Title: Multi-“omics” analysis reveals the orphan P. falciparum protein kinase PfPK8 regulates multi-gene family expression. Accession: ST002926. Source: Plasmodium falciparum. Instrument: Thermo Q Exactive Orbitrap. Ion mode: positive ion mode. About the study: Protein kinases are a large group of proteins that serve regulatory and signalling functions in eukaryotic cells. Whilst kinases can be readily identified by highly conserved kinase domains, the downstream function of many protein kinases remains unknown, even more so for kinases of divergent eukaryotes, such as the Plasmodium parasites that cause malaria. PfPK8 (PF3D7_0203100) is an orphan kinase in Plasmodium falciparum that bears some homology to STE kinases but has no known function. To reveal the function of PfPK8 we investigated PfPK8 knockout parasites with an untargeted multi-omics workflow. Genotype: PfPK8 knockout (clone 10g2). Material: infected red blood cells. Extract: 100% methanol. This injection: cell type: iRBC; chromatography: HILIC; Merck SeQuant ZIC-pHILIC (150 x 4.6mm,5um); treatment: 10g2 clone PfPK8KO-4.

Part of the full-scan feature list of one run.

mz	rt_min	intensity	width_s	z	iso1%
376.341	7.20	1.4e5	18	-	-
679.510	7.20	1.3e5	10	-	-
844.736	7.21	7.3e5	58	-	-
195.123	7.21	6.4e5	24	-	-
837.547	7.21	2.9e5	60	-	-
276.196	7.21	2.2e5	30	-	-
950.816	7.21	2.0e5	15	-	-
1032.818	7.21	2.0e5	10	-	-
87.518	7.21	1.6e5	13	-	-
497.337	7.21	1.6e5	3	-	-
131.162	7.21	1.5e5	9	-	-
808.739	7.21	1.4e5	15	-	-
855.578	7.23	3.5e5	50	-	-
453.344	7.23	2.5e5	9	-	-
780.553	7.23	1.6e5	6	-	-
212.149	7.23	1.3e5	23	-	-
788.465	7.23	1.2e5	8	-	-
786.533	7.25	4.3e5	65	-	-
814.558	7.25	3.8e5	71	-	-
776.548	7.25	2.4e5	70	-	-
98.067	7.25	1.4e5	20	-	-
865.580	7.26	4.7e5	54	-	-
762.531	7.28	6.9e5	58	1	46
854.575	7.28	6.9e5	63	-	-
881.594	7.28	3.5e5	44	-	-
845.740	7.28	3.1e5	21	-	-
130.966	7.28	3.1e5	4	-	-
830.718	7.28	3.1e5	14	-	-
332.207	7.28	1.4e5	11	-	-
318.166	7.28	1.3e5	11	-	-
90.521	7.31	4.0e5	26	-	-
87.840	7.31	2.6e5	12	-	-
787.525	7.31	2.2e5	25	-	-
100.112	7.31	1.5e5	6	-	-
906.840	7.31	1.4e5	18	-	-
867.585	7.31	1.3e5	9	-	-
476.250	7.33	1.7e5	12	-	-
219.134	7.33	1.4e5	9	-	-
530.282	7.34	2.3e5	11	-	-
815.568	7.34	1.7e5	28	-	-
840.703	7.38	2.7e5	6	-	-
213.098	7.38	1.8e5	6	-	-
104.070	7.38	1.8e5	6	-	-
87.400	7.38	1.8e5	4	-	-
115.075	7.38	1.3e5	6	-	-
87.951	7.38	1.2e5	8	-	-
90.185	7.38	1.2e5	10	-	-
637.559	7.39	1.3e5	13	-	-
168.123	7.41	2.5e5	15	-	-
322.186	7.42	1.3e5	34	-	-
87.840	7.46	2.0e5	8	-	-
87.400	7.46	1.5e5	12	-	-
87.735	7.47	2.6e5	12	-	-
90.856	7.50	1.3e5	15	-	-
843.729	7.52	8.2e5	45	-	-
223.096	7.52	4.2e5	57	-	-
284.222	7.52	1.7e5	8	-	-
187.096	7.52	1.2e5	8	-	-
827.699	7.54	4.5e5	39	1	53
839.699	7.54	4.1e5	33	-	-
378.212	7.54	3.4e5	24	-	-
248.149	7.54	2.3e5	15	-	-
177.091	7.54	2.1e5	20	-	-
278.160	7.54	1.6e5	8	-	-
90.630	7.54	1.3e5	12	-	-
137.096	7.54	1.2e5	4	-	-
790.679	7.54	1.2e5	15	-	-
841.715	7.55	1.1e6	46	1	62
90.409	7.55	1.1e6	35	-	-
90.633	7.55	9.1e5	43	-	-
90.745	7.55	4.5e5	40	-	-
217.107	7.55	3.1e5	48	-	-
761.646	7.55	2.2e5	24	-	-
336.201	7.55	2.0e5	11	-	-
87.840	7.55	1.7e5	7	-	-
90.185	7.55	1.6e5	12	-	-
90.856	7.55	1.2e5	7	-	-
149.023	7.57	1.1e6	36	1	11
829.715	7.57	5.1e5	39	-	-
234.133	7.57	2.9e5	24	-	-
809.654	7.57	2.2e5	12	-	-
437.410	7.57	1.8e5	12	-	-
87.630	7.57	1.7e5	24	-	-
802.627	7.57	1.7e5	11	-	-
831.711	7.57	1.5e5	8	-	-
195.065	7.59	4.6e5	17	-	-
393.311	7.59	1.6e5	12	-	-
285.254	7.60	1.5e5	12	-	-
760.639	7.62	3.6e5	10	-	-
813.844	7.62	1.8e5	18	-	-
301.249	7.62	1.2e5	14	-	-
799.668	7.63	7.2e5	32	1	58
90.521	7.63	5.3e5	25	-	-
87.518	7.63	3.6e5	25	-	-
734.623	7.63	3.1e5	25	-	-
177.055	7.63	2.2e5	8	-	-
90.406	7.63	2.0e5	17	-	-
265.180	7.63	1.4e5	8	-	-
153.091	7.63	1.2e5	17	-	-
719.598	7.63	1.2e5	8	-	-
232.154	7.65	1.8e5	15	-	-
320.207	7.65	1.5e5	6	-	-
141.091	7.65	1.5e5	7	-	-
627.433	7.65	1.4e5	7	-	-
207.124	7.66	2.5e5	10	-	-
300.202	7.66	1.2e5	9	-	-
759.637	7.68	9.4e5	20	-	-
786.659	7.68	6.0e5	20	-	-
773.653	7.68	3.2e5	18	-	-
362.217	7.68	3.0e5	21	-	-
192.138	7.68	3.0e5	14	-	-
318.191	7.68	2.7e5	49	-	-
290.160	7.68	2.7e5	23	-	-
251.164	7.68	2.2e5	6	-	-
123.080	7.68	2.0e5	20	-	-
745.619	7.68	1.8e5	14	-	-
184.066	7.68	1.8e5	6	-	-
114.091	7.68	1.6e5	6	-	-
292.175	7.68	1.5e5	9	-	-
139.075	7.68	1.5e5	6	-	-
256.165	7.68	1.4e5	7	-	-
229.191	7.68	1.4e5	7	-	-
243.206	7.68	1.4e5	8	-	-
403.270	7.68	1.3e5	7	-	-
169.086	7.70	4.9e5	66	-	-
226.144	7.70	4.0e5	13	-	-
757.622	7.70	3.7e5	15	1	33
155.107	7.70	2.6e5	7	-	-
175.892	7.70	2.5e5	6	-	-
184.075	7.70	2.4e5	9	-	-
256.176	7.70	2.3e5	7	-	-
250.188	7.70	2.0e5	9	-	-
328.259	7.70	1.9e5	6	-	-
165.113	7.70	1.7e5	4	-	-
306.191	7.70	1.6e5	6	-	-
90.185	7.70	1.3e5	5	-	-
312.217	7.71	4.1e5	5	-	-
230.175	7.71	3.2e5	7	-	-
239.149	7.71	2.7e5	6	-	-
166.097	7.71	1.7e5	4	-	-
341.244	7.71	1.5e5	5	-	-
156.175	7.71	1.4e5	5	-	-
376.232	7.71	1.4e5	11	-	-
220.118	7.71	1.3e5	7	-	-
717.590	7.73	1.2e6	9	1	39
195.123	7.73	9.6e5	8	-	-
230.140	7.73	8.8e5	13	-	-
218.139	7.73	6.5e5	6	-	-
213.160	7.73	5.5e5	7	-	-
183.102	7.73	4.6e5	5	-	-
129.102	7.73	3.3e5	8	-	-
357.283	7.73	3.2e5	44	-	-
202.217	7.73	2.8e5	4	-	-
276.181	7.73	2.3e5	7	-	-
715.574	7.73	2.3e5	6	-	-
201.160	7.73	2.2e5	4	-	-
260.149	7.73	2.2e5	4	-	-
862.624	7.73	2.1e5	6	-	-
246.133	7.73	2.1e5	3	-	-
143.118	7.73	1.8e5	3	-	-
115.087	7.73	1.8e5	3	-	-
229.144	7.73	1.5e5	4	-	-
170.154	7.73	1.2e5	12	-	-
195.149	7.74	1.2e6	5	2	31
198.149	7.74	1.2e6	8	-	-
300.290	7.74	8.0e5	6	-	-
138.091	7.74	7.6e5	8	-	-
369.238	7.74	7.2e5	6	-	-
389.290	7.74	5.0e5	5	-	-
189.114	7.74	4.8e5	8	-	-
274.165	7.74	4.5e5	8	-	-
330.247	7.74	4.3e5	4	-	-
661.527	7.74	4.3e5	6	-	-
334.186	7.74	4.1e5	40	-	-
96.811	7.74	3.9e5	4	-	-
151.032	7.74	3.6e5	4	-	-
355.222	7.74	3.4e5	3	-	-
212.149	7.74	2.7e5	6	-	-
201.112	7.74	2.6e5	6	-	-
667.513	7.76	9.2e5	5	-	-
510.392	7.76	8.0e5	5	-	-
422.410	7.76	7.0e5	4	-	-
632.303	7.76	6.9e5	4	-	-
314.244	7.76	6.8e5	5	-	-
428.312	7.76	6.2e5	5	-	-
494.360	7.76	5.7e5	5	-	-
555.412	7.76	5.6e5	4	-	-
520.340	7.76	5.4e5	6	-	-
685.132	7.76	4.0e5	5	-	-
656.193	7.77	1.2e6	7	-	-
457.339	7.77	1.0e6	5	-	-
526.314	7.77	9.5e5	5	-	-
439.328	7.77	8.9e5	5	-	-
508.375	7.77	8.3e5	7	-	-
324.228	7.77	7.5e5	5	-	-
680.636	7.77	6.9e5	4	-	-
667.222	7.77	6.2e5	8	-	-
690.658	7.77	5.9e5	4	-	-
111.044	7.77	3.2e5	27	-	-
440.311	7.77	2.9e5	5	-	-
663.019	7.77	2.4e5	9	-	-
100.110	7.77	2.2e5	6	-	-
467.324	7.79	1.3e6	5	-	-
124.087	7.79	1.2e6	14	-	-
168.123	7.79	1.2e6	4	-	-
113.334	7.79	1.2e6	5	-	-
169.876	7.79	1.1e6	4	-	-
649.610	7.79	1.1e6	7	-	-
475.325	7.79	9.7e5	4	-	-
677.496	7.79	9.6e5	5	-	-
130.086	7.79	9.4e5	5	-	-
357.239	7.79	8.8e5	5	-	-
482.360	7.79	8.2e5	6	-	-
202.144	7.79	8.1e5	5	-	-
334.260	7.79	5.5e5	10	-	-
137.344	7.79	4.3e5	4	-	-
646.407	7.79	4.0e5	5	-	-
525.881	7.79	3.4e5	6	-	-
139.050	7.79	2.5e5	6	-	-
244.154	7.80	1.1e6	6	-	-
393.224	7.80	9.9e5	5	-	-
693.491	7.80	7.9e5	4	-	-
360.362	7.80	7.6e5	4	-	-
527.252	7.80	7.2e5	5	-	-
675.982	7.80	7.1e5	9	-	-
326.378	7.80	6.8e5	5	-	-
134.081	7.80	6.5e5	4	-	-
455.323	7.80	3.8e5	10	-	-
471.320	7.80	3.5e5	6	-	-
368.229	7.80	3.3e5	4	-	-
447.837	7.80	2.9e5	5	-	-
215.129	7.80	2.5e5	10	-	-
299.710	7.82	1.2e6	5	2	26
330.337	7.82	9.1e5	8	-	-
456.246	7.82	9.0e5	5	-	-
500.272	7.82	7.9e5	5	-	-
270.316	7.82	7.4e5	6	-	-
347.249	7.82	6.7e5	5	-	-
258.181	7.82	6.1e5	4	-	-
85.064	7.82	6.1e5	6	-	-
227.677	7.82	5.3e5	5	-	-
566.428	7.82	5.3e5	6	-	-
325.358	7.82	5.1e5	6	-	-
465.345	7.82	5.0e5	4	-	-
223.108	7.82	4.7e5	6	-	-
233.149	7.82	4.7e5	3	-	-
97.684	7.82	2.7e5	4	-	-
211.144	7.82	2.3e5	5	-	-
225.160	7.82	2.1e5	9	-	-
214.144	7.82	2.1e5	7	-	-
339.251	7.84	9.6e5	7	2	33
214.253	7.84	9.2e5	7	-	-
442.267	7.84	7.3e5	13	-	-
124.039	7.84	7.1e5	12	-	-
256.639	7.84	5.8e5	3	-	-
413.791	7.84	5.6e5	16	-	-
253.118	7.84	4.3e5	3	-	-
343.306	7.85	3.6e5	6	-	-
1134.784	7.85	3.4e5	7	-	-
265.644	7.85	3.4e5	7	-	-
284.295	7.85	3.3e5	7	-	-
802.687	7.85	2.8e5	16	-	-
733.620	7.85	2.7e5	13	-	-
1227.750	7.85	2.5e5	4	-	-
340.805	7.87	5.5e5	6	-	-
843.729	7.87	5.2e5	23	1	73
818.712	7.87	3.4e5	8	-	-
348.754	7.87	2.4e5	7	-	-
656.304	7.87	2.4e5	10	-	-
669.437	7.88	6.3e5	14	2	73
671.725	7.88	2.5e5	10	-	-
90.745	7.88	2.1e5	12	-	-
419.212	7.88	2.1e5	12	-	-
577.519	7.88	1.8e5	8	-	-
654.113	7.88	1.8e5	5	-	-
340.354	7.88	1.5e5	4	-	-
636.504	7.90	4.0e5	5	-	-
841.716	7.90	3.5e5	40	-	-
299.081	7.90	2.7e5	8	-	-
789.678	7.90	2.1e5	18	-	-
244.174	7.90	1.9e5	10	-	-
300.326	7.90	1.5e5	9	-	-
235.913	7.90	1.5e5	8	-	-
656.421	7.91	3.3e5	8	-	-
130.966	7.91	2.2e5	16	-	-
204.123	7.91	2.1e5	26	-	-
830.719	7.91	1.6e5	8	-	-
132.965	7.91	1.2e5	6	-	-
314.280	7.93	5.4e5	64	-	-
776.614	7.93	3.1e5	25	-	-
378.212	7.93	2.8e5	54	-	-
670.944	7.93	2.2e5	7	-	-
87.624	7.93	2.2e5	19	-	-
640.806	7.93	1.9e5	6	-	-
262.165	7.93	1.8e5	17	-	-
279.134	7.93	1.8e5	28	-	-
341.306	7.93	1.3e5	8	-	-
300.277	7.93	1.2e5	9	-	-
360.166	7.93	1.2e5	6	-	-
744.553	7.94	1.3e6	71	-	-
147.076	7.94	8.5e5	10	-	-
774.599	7.94	6.0e5	30	-	-
605.548	7.94	5.0e5	70	1	50
784.584	7.94	3.8e5	32	1	50
90.633	7.94	3.1e5	29	-	-
759.572	7.94	3.1e5	34	-	-
794.569	7.94	2.4e5	40	1	63
690.506	7.94	2.3e5	14	-	-
872.769	7.94	2.0e5	45	-	-
873.772	7.94	1.9e5	8	-	-
676.330	7.94	1.9e5	4	-	-
848.769	7.94	1.9e5	34	-	-
163.042	7.94	1.7e5	6	-	-
667.421	7.94	1.7e5	11	-	-
851.786	7.94	1.6e5	9	-	-
216.179	7.94	1.3e5	7	-	-
638.572	7.96	4.9e5	45	1	47
706.536	7.96	2.1e5	12	-	-
343.161	7.96	2.0e5	8	-	-
772.583	7.96	1.8e5	9	-	-
649.911	7.96	1.7e5	9	-	-
212.952	7.96	1.5e5	7	-	-
614.567	7.96	1.4e5	11	-	-
1032.819	7.96	1.2e5	9	-	-
640.587	7.98	6.6e5	43	1	41
716.522	7.98	5.9e5	59	-	-
764.606	7.98	3.0e5	37	-	-
749.583	7.98	2.6e5	33	-	-
782.566	7.98	2.3e5	4	1	48
636.556	7.98	2.3e5	29	-	-
714.507	7.98	2.0e5	37	-	-
814.558	7.98	2.0e5	27	-	-
808.586	7.98	1.6e5	5	-	-
799.669	7.98	1.5e5	16	-	-
587.303	7.98	1.3e5	8	-	-
839.698	7.98	1.2e5	9	-	-
229.144	7.98	1.2e5	8	-	-
791.562	7.99	1.0e6	75	1	37
612.556	7.99	8.8e5	46	-	-
101.071	7.99	5.2e5	21	-	-
340.225	7.99	3.6e5	6	2	37
880.591	7.99	3.3e5	62	-	-
769.556	7.99	2.6e5	55	-	-
90.409	7.99	2.5e5	21	-	-
736.576	7.99	2.4e5	18	-	-
877.804	7.99	2.3e5	21	-	-
334.186	7.99	2.2e5	22	-	-
671.091	7.99	2.2e5	5	-	-
318.166	7.99	2.0e5	17	-	-
610.540	7.99	1.9e5	19	-	-
270.165	7.99	1.9e5	7	-	-
902.816	7.99	1.8e5	14	-	-
187.126	7.99	1.6e5	8	-	-
810.598	7.99	1.4e5	29	-	-
187.096	7.99	1.4e5	16	-	-
87.839	7.99	1.3e5	12	-	-
577.517	8.01	2.8e5	19	1	46
314.342	8.01	1.9e5	28	-	-
733.557	8.02	3.9e5	49	-	-
827.700	8.02	1.3e5	16	-	-
246.170	8.02	1.2e5	18	-	-
720.548	8.04	7.5e5	75	-	-
791.633	8.04	4.2e5	37	-	-
171.102	8.04	2.8e5	60	-	-
898.784	8.04	1.7e5	12	-	-
838.556	8.04	1.3e5	9	-	-
90.521	8.04	1.2e5	22	-	-
340.315	8.06	2.6e5	7	-	-
770.567	8.07	2.4e5	55	-	-
866.583	8.07	1.5e5	37	-	-
156.175	8.09	1.5e5	14	-	-
776.546	8.09	1.3e5	21	-	-
133.072	8.09	1.3e5	7	-	-
538.251	8.11	1.7e5	20	-	-
777.619	8.11	1.2e5	21	-	-
278.160	8.11	1.2e5	8	-	-
882.607	8.12	1.3e6	72	-	-
310.140	8.12	8.5e5	33	-	-
134.027	8.12	6.6e5	33	-	-
166.050	8.12	5.0e5	54	-	-
876.800	8.12	3.0e5	60	-	-
743.541	8.12	2.8e5	57	-	-
262.118	8.12	2.5e5	33	-	-
340.717	8.12	1.9e5	11	-	-
233.915	8.12	1.8e5	10	-	-
704.521	8.12	1.8e5	33	-	-
183.102	8.12	1.5e5	7	-	-
195.065	8.12	1.4e5	19	-	-
189.114	8.12	1.3e5	4	-	-
307.213	8.12	1.2e5	9	-	-
171.113	8.14	8.2e5	96	-	-
100.076	8.14	6.7e5	27	-	-
850.783	8.14	2.1e5	48	-	-
900.799	8.14	1.8e5	28	-	-
157.086	8.14	1.6e5	4	-	-
260.161	8.14	1.5e5	20	-	-
90.745	8.14	1.3e5	7	-	-
899.789	8.14	1.2e5	13	-	-
129.102	8.14	1.2e5	16	-	-
855.578	8.15	1.3e5	25	-	-
